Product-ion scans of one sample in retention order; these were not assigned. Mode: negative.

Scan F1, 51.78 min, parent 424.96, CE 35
High [>30%]: 287.06 357.11 363.31 378.46 379.27 388.34 389.38 406.94 407.91
Mid [5-30%]: 187.01 216.97 283.30 309.26 315.45 320.15 332.98 338.75 348.14 350.51 367.09 381.10 382.06 382.96 390.43 398.39 409.01 415.81

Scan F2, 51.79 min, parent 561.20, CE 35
High [>30%]: 465.39 470.75 514.79 517.47 525.08 538.46 543.10
Mid [5-30%]: 216.77 219.92 304.75 361.23 387.80 405.15 412.28 472.80 483.12 491.24 493.91 507.10 515.67 516.85 526.41 543.99
Low [<5%]: 487.21

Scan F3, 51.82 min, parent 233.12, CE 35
High [>30%]: 215.15
Low [<5%]: 217.24

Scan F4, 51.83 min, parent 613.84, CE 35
High [>30%]: 567.23 568.89 577.04 581.23 596.49
Mid [5-30%]: 281.03 293.19 429.30 442.02 451.05 458.24 483.02 496.84 498.82 515.09 524.30 526.04 545.06 545.84 556.22 567.99 578.62 582.94 584.07 594.20 599.09

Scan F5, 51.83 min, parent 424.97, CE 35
High [>30%]: 286.23 333.55 379.07 381.17 386.40 388.99 406.61 407.26 409.28
Mid [5-30%]: 257.04 277.13 285.07 304.83 317.24 335.10 341.10 342.42 349.41 353.23 356.99 362.34 366.99 371.40 378.03 388.29 393.35 408.07 410.78

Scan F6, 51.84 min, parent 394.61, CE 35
High [>30%]: 348.11 349.18 350.07 351.15 356.19 358.30 376.07 377.25
Mid [5-30%]: 198.80 243.93 296.60 298.29 299.23 311.03 320.98 323.39 331.06 333.21 337.33 352.01 353.28 358.97 360.68 366.20 394.96
Low [<5%]: 306.31

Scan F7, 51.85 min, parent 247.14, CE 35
High [>30%]: 229.12
Mid [5-30%]: 203.09
Low [<5%]: 231.22

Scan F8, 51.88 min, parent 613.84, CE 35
High [>30%]: 595.13 596.15
Mid [5-30%]: 292.77 317.86 325.26 350.30 382.19 448.01 465.16 495.19 511.06 517.66 542.39 544.73 546.09 549.94 567.90 570.56 577.27 578.21 586.14 591.52 598.77 604.53 613.72
Low [<5%]: 310.87 320.28 323.02 447.26 499.45 534.28 556.12 568.99 590.55

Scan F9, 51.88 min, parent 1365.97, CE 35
High [>30%]: 1206.06

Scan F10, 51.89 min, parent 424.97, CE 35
High [>30%]: 353.44 379.15 407.20
Mid [5-30%]: 155.68 198.12 219.74 257.09 297.23 307.18 324.20 326.07 328.86 356.90 363.15 365.17 366.35 367.19 380.04 381.16 388.18 388.99 395.95 397.15 399.16 401.45 406.37 410.20
Low [<5%]: 233.12 255.48 325.47 340.83 343.00 351.09 360.14 408.24

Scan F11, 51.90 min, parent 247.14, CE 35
High [>30%]: 229.23
Mid [5-30%]: 231.18
Low [<5%]: 201.04 202.88 210.97

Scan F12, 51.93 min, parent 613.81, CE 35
High [>30%]: 487.44 522.30 567.09 591.18 595.07 595.76
Mid [5-30%]: 351.17 396.37 422.21 427.29 437.37 491.81 493.02 517.62 524.09 526.37 532.17 540.35 553.99 554.89 558.83 568.10 570.02 571.55 577.92 581.38 593.39 599.29

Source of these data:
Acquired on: LTQ-FT (Thermo Fisher Scientific)
Sample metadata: blank or medium control
Dataset: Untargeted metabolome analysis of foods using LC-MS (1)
